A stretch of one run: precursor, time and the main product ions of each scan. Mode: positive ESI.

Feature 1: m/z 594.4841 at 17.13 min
high (40-100%) at m/z 576.6467 585.3481 594.4925.
mid (10-40%) at m/z 184.0029 517.4543 534.4527 535.4878 577.5414 586.0255.
low (0-10%) at m/z 177.1153 187.1461 240.1372 277.3191 324.2172 334.9385 354.4085 358.0258 381.3380 411.4796 470.1774 507.2045 519.6562 571.3214.

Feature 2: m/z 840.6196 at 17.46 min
high (40-100%) at m/z 655.5147 782.5867.
mid (10-40%) at m/z 502.4425 599.6005 627.6289 780.5605 781.5137 804.5740 805.5463 806.6926.
low (0-10%) at m/z 227.2408 478.4323 500.2889 501.3638 582.4582 584.3240 643.5046 644.5514 653.7560 657.5278 698.1976 712.9474 742.4007 778.4431 779.5619 797.1474 822.8290 823.7530.

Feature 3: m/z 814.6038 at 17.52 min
high (40-100%) at m/z 629.5312 756.5575.
mid (10-40%) at m/z 627.4977 628.5812 673.5497.
low (0-10%) at m/z 755.6822 796.6198.

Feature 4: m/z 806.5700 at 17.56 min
high (40-100%) at m/z 746.5222.
mid (10-40%) at m/z 184.0739 622.4951 745.7250 747.4603.
low (0-10%) at m/z 623.4708.

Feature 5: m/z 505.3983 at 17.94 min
high (40-100%) at m/z 487.4003 496.8181.
mid (10-40%) at m/z 445.3357 469.5068 488.4372 497.4678.
low (0-10%) at m/z 174.1356 221.2310 266.2245 277.2689 357.3130 370.8262 372.3016 393.2682 417.0515 431.2816 441.2565 447.2094 449.3321 474.6859 475.9283 477.5297 493.9654 499.0157.

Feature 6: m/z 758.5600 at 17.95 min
high (40-100%) at m/z 184.0362.
mid (10-40%) at m/z 185.0149 758.5631.
low (0-10%) at m/z 186.1135 698.4843.

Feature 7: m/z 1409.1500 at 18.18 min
high (40-100%) at m/z 703.6472 704.5868 705.5245 887.6594 888.5822.
mid (10-40%) at m/z 706.5109 886.6573 889.5284.
low (0-10%) at m/z 686.5562 718.5804.

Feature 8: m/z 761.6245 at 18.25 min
high (40-100%) at m/z 184.0523 523.3469 702.5732 732.3792 743.6680.
mid (10-40%) at m/z 528.2321 542.5352 578.6005 599.7130 622.0205 634.0170 658.5237 701.6015 703.6480 733.2857 744.6953 745.5833.
low (0-10%) at m/z 185.0975 475.2933 487.5555 491.4745 505.1559 506.1276 526.3178 551.2889 560.4601 601.4504 610.4265 629.2646 632.9982 635.0768 678.2299 687.6539 718.6795 726.9467 754.5606.

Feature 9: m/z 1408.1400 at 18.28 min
high (40-100%) at m/z 703.5975 704.5748 886.6838 887.6415.
mid (10-40%) at m/z 705.5714 888.6443.
low (0-10%) at m/z 717.6028 718.6417 886.0762.

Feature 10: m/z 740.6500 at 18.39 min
high (40-100%) at m/z 184.0750.
mid (10-40%) at m/z 185.0320 722.6538.
low (0-10%) at m/z 186.0023 710.7993 721.5955.

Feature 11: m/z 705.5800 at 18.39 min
high (40-100%) at m/z 184.0730.
mid (10-40%) at m/z 185.0765 186.0773.
low (0-10%) at m/z 124.9994.

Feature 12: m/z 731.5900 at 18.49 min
high (40-100%) at m/z 184.0726.
mid (10-40%) at m/z 185.0763 186.0770.

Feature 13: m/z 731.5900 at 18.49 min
high (40-100%) at m/z 184.0404.
mid (10-40%) at m/z 185.0247 186.1201 713.6348.

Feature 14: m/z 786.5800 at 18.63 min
high (40-100%) at m/z 184.0729.
mid (10-40%) at m/z 185.0764 186.0772.
low (0-10%) at m/z 124.9995 187.0808 645.4837.

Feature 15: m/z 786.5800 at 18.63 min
high (40-100%) at m/z 184.0314 185.0187.
mid (10-40%) at m/z 185.9972 645.4700 743.4271.
low (0-10%) at m/z 186.9948.

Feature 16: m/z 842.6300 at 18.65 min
high (40-100%) at m/z 784.5832 804.5872.
mid (10-40%) at m/z 783.5923 805.5989.
low (0-10%) at m/z 184.1670 657.6932 782.5401 824.9241.

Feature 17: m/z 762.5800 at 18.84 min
high (40-100%) at m/z 184.0728 185.0765 186.0772.
mid (10-40%) at m/z 187.0808.
low (0-10%) at m/z 124.9994.

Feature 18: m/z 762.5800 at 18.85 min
high (40-100%) at m/z 184.0501 185.0541 186.0584.
mid (10-40%) at m/z 187.0432.

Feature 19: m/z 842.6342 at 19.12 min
high (40-100%) at m/z 184.0728.
mid (10-40%) at m/z 146.9816 659.4998.
low (0-10%) at m/z 637.5164 783.4824.

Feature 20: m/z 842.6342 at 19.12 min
high (40-100%) at m/z 783.4782 784.5789.
mid (10-40%) at m/z 659.5991.
low (0-10%) at m/z 184.0369 502.4904.

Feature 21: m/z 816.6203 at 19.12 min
high (40-100%) at m/z 183.9932 758.5861.
mid (10-40%) at m/z 550.4074 631.5406 675.3163.
low (0-10%) at m/z 502.4347 504.4336 506.5133 676.1815 688.6127 757.6736 773.5092 781.2183 799.5914.

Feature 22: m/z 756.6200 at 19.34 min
high (40-100%) at m/z 184.0699.
mid (10-40%) at m/z 185.0876 186.0630.
low (0-10%) at m/z 187.0455.

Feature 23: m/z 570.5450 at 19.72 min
high (40-100%) at m/z 225.1843 272.2730.
mid (10-40%) at m/z 135.0538 254.2836 328.3012 496.5345 553.3870.
low (0-10%) at m/z 121.1563 123.1025 137.0166 149.1262 151.1428 153.0960 163.1348 207.2550 271.2259 371.2952.

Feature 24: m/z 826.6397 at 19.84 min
high (40-100%) at m/z 767.6808 768.7809.
mid (10-40%) at m/z 464.4899 685.5638 766.8733 790.6006 808.9374 826.6481.
low (0-10%) at m/z 184.0554 185.0667 186.1174 307.2695 308.3359 309.1895 465.4562 498.3125 502.3821 505.4366 511.9081 625.6314 643.3976 650.6956 714.6213 728.6574 770.8056 783.4045 788.0761 791.5984 793.7925 794.7953 795.6592 797.1710 804.6165 806.6450 809.7725 818.7470.

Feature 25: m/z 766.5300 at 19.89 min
high (40-100%) at m/z 184.0730 625.5178.
mid (10-40%) at m/z 264.2682 706.4850.
low (0-10%) at m/z 95.0851 146.9816 239.2366 313.2734 356.2940 707.4897.

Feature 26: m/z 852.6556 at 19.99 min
high (40-100%) at m/z 793.5316 794.5774.
mid (10-40%) at m/z 792.4936 816.7580 817.4811 833.9809 834.6080.
low (0-10%) at m/z 299.9914 375.2806 391.0285 447.3027 464.3503 478.2950 489.4282 490.3921 553.7463 554.3875 578.5355 579.5499 584.2165 587.6726 613.8224 627.7678 721.9592 736.6261 776.4178 788.6473 795.4437 808.6321 814.5590 819.7139 822.6559 835.7208 842.5859.

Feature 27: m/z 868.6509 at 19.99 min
high (40-100%) at m/z 184.0728 307.2627.
mid (10-40%) at m/z 309.2786 490.3678.
low (0-10%) at m/z 103.9277 139.1179 307.1600 314.9379 606.2261 606.2936 618.5522 656.2101 816.0096 846.3290.

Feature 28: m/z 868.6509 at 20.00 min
high (40-100%) at m/z 810.6705.
low (0-10%) at m/z 307.3079 490.4424 809.0192 809.6840.

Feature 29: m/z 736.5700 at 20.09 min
high (40-100%) at m/z 184.0729.
mid (10-40%) at m/z 185.0765 186.0773.
low (0-10%) at m/z 124.9995.

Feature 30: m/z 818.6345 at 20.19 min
high (40-100%) at m/z 760.6249.
mid (10-40%) at m/z 184.0501 759.5516.

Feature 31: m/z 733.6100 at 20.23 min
high (40-100%) at m/z 184.0810.
mid (10-40%) at m/z 185.0359 715.5868.
low (0-10%) at m/z 186.0393.

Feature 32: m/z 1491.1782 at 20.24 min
high (40-100%) at m/z 731.6266 732.5948 760.5734 761.5514 943.6248 944.5823.
low (0-10%) at m/z 746.5884 774.5792 775.5831.

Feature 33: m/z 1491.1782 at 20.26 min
high (40-100%) at m/z 731.6189 760.6249 943.6670.
low (0-10%) at m/z 774.6038.

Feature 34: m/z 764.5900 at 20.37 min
high (40-100%) at m/z 184.0730 185.0766 186.0773.
low (0-10%) at m/z 124.9994 187.0808.

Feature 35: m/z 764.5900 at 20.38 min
high (40-100%) at m/z 183.9748 185.0163 186.0226.
mid (10-40%) at m/z 187.0216.
low (0-10%) at m/z 623.7813.

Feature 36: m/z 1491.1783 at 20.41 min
high (40-100%) at m/z 731.6753 732.6620 760.6726 761.6500 943.7220 944.7112.
low (0-10%) at m/z 745.6499 774.6592 775.6810.

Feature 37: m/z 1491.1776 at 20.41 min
high (40-100%) at m/z 731.5850 760.5806 943.6053.
low (0-10%) at m/z 774.5663.

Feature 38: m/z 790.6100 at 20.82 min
high (40-100%) at m/z 184.0729 185.0765.
mid (10-40%) at m/z 186.0773.
low (0-10%) at m/z 124.9995 187.0807.

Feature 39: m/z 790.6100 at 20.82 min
high (40-100%) at m/z 184.0552 185.0072.
mid (10-40%) at m/z 186.0234.
low (0-10%) at m/z 187.0431.

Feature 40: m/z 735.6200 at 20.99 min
high (40-100%) at m/z 184.0503.
mid (10-40%) at m/z 185.0222 186.0393.
low (0-10%) at m/z 717.6202.

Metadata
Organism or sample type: Homo sapiens
MS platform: LTQ Velos ETD
This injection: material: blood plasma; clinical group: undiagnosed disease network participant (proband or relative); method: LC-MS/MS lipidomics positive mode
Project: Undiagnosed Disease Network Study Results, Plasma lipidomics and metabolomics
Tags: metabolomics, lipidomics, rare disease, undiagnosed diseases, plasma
